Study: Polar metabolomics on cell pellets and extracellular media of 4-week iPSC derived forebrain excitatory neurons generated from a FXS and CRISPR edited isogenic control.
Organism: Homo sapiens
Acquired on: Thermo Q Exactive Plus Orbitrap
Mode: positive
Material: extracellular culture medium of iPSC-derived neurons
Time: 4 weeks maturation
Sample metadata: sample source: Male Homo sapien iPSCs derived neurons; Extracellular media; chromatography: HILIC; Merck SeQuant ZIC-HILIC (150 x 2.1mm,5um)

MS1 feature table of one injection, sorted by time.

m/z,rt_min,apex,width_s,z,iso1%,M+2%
126.078,6.26,3.8e4,9,-,-,-
138.066,6.29,2.2e5,50,-,-,-
154.134,6.29,1.4e5,26,-,-,-
168.138,6.29,1.1e5,40,-,-,-
101.116,6.29,1.0e5,40,-,-,-
183.078,6.29,6.1e4,17,-,-,-
198.124,6.31,2.0e5,20,-,-,-
130.123,6.31,1.7e5,52,-,-,-
143.154,6.31,1.5e5,46,-,-,-
135.092,6.31,1.4e5,42,-,-,-
168.069,6.31,1.2e5,6,-,-,-
75.056,6.31,1.1e5,47,-,-,-
190.144,6.31,1.0e5,19,-,-,-
178.108,6.31,8.5e4,27,-,-,-
188.128,6.31,8.1e4,35,-,-,-
167.154,6.31,7.7e4,43,-,-,-
192.102,6.31,5.1e4,27,-,-,-
81.045,6.34,4.4e5,69,-,-,-
224.112,6.34,4.1e5,16,-,-,-
301.111,6.34,3.7e5,13,1,20,-
245.161,6.34,3.7e5,10,-,-,-
148.097,6.34,2.9e5,52,-,-,-
184.181,6.34,2.9e5,56,-,-,-
202.180,6.34,2.4e5,56,-,-,-
221.092,6.34,1.8e5,17,-,-,-
153.102,6.34,1.6e5,50,-,-,-
203.077,6.34,1.6e5,11,-,-,-
341.103,6.34,1.5e5,11,-,-,-
138.103,6.34,1.5e5,43,-,-,-
129.139,6.34,1.3e5,35,-,-,-
400.244,6.34,1.2e5,11,-,-,-
383.217,6.34,1.1e5,22,-,-,-
180.113,6.34,1.1e5,13,-,-,-
266.080,6.34,7.9e4,19,-,-,-
206.129,6.34,7.3e4,35,-,-,-
314.139,6.36,3.2e5,11,-,-,-
320.143,6.36,3.1e5,13,1,27,-
141.102,6.36,2.1e5,47,-,-,-
121.076,6.36,1.7e5,40,-,-,-
148.087,6.36,1.5e5,47,-,-,-
186.124,6.36,1.3e5,16,-,-,-
153.077,6.36,1.2e5,16,-,-,-
193.095,6.36,1.2e5,11,-,-,-
126.103,6.36,1.2e5,45,-,-,-
97.085,6.36,1.1e5,7,-,-,-
500.297,6.36,1.0e5,10,-,-,-
261.144,6.36,9.7e4,11,-,-,-
189.123,6.36,9.2e4,14,-,-,-
270.148,6.36,9.0e4,9,-,-,-
212.106,6.36,8.8e4,19,-,-,-
143.118,6.36,8.8e4,39,-,-,-
133.076,6.36,8.4e4,30,-,-,-
108.069,6.36,7.8e4,33,-,-,-
144.102,6.38,3.0e5,20,-,-,-
152.082,6.38,2.7e5,52,-,-,-
145.097,6.38,2.6e5,54,-,-,-
122.081,6.38,2.0e5,40,-,-,-
179.064,6.38,2.0e5,53,-,-,-
129.066,6.38,1.7e5,42,-,-,-
373.138,6.38,1.6e5,13,-,-,-
263.135,6.38,1.4e5,14,-,-,-
126.092,6.38,1.1e5,29,-,-,-
83.050,6.38,8.8e4,10,-,-,-
115.095,6.38,8.5e4,40,-,-,-
189.114,6.38,7.8e4,40,-,-,-
175.087,6.38,6.7e4,10,-,-,-
374.213,6.41,3.7e5,11,-,-,-
76.095,6.41,3.1e5,10,-,-,-
238.086,6.41,2.5e5,11,-,-,-
336.121,6.41,2.3e5,10,-,-,-
396.195,6.41,2.0e5,11,-,-,-
280.169,6.41,1.9e5,13,-,-,-
140.038,6.41,1.7e5,16,-,-,-
96.045,6.41,1.5e5,46,-,-,-
155.154,6.41,1.3e5,47,-,-,-
134.071,6.41,1.3e5,46,-,-,-
87.056,6.41,1.3e5,36,-,-,-
340.259,6.41,8.7e4,39,-,-,-
153.066,6.41,8.6e4,40,-,-,-
76.076,6.41,8.5e4,47,-,-,-
165.114,6.41,8.4e4,36,-,-,-
130.087,6.43,2.4e5,52,-,-,-
291.085,6.43,1.8e5,10,-,-,-
356.218,6.43,1.7e5,13,-,-,-
418.177,6.43,1.6e5,13,-,-,-
175.119,6.43,1.6e5,16,-,-,-
175.098,6.43,1.3e5,43,-,-,-
184.108,6.43,1.1e5,10,-,-,-
263.146,6.43,6.9e4,22,-,-,-
194.118,6.46,3.0e5,57,-,-,-
99.092,6.46,2.0e5,124,-,-,-
151.098,6.46,2.0e5,50,-,-,-
101.108,6.46,1.9e5,52,-,-,-
131.061,6.46,1.6e5,16,-,-,-
179.093,6.46,1.6e5,16,-,-,-
150.103,6.46,1.4e5,46,-,-,-
110.060,6.46,1.4e5,47,-,-,-
103.087,6.46,1.2e5,16,-,-,-
217.118,6.46,1.2e5,14,-,-,-
117.068,6.48,4.6e5,6,-,-,-
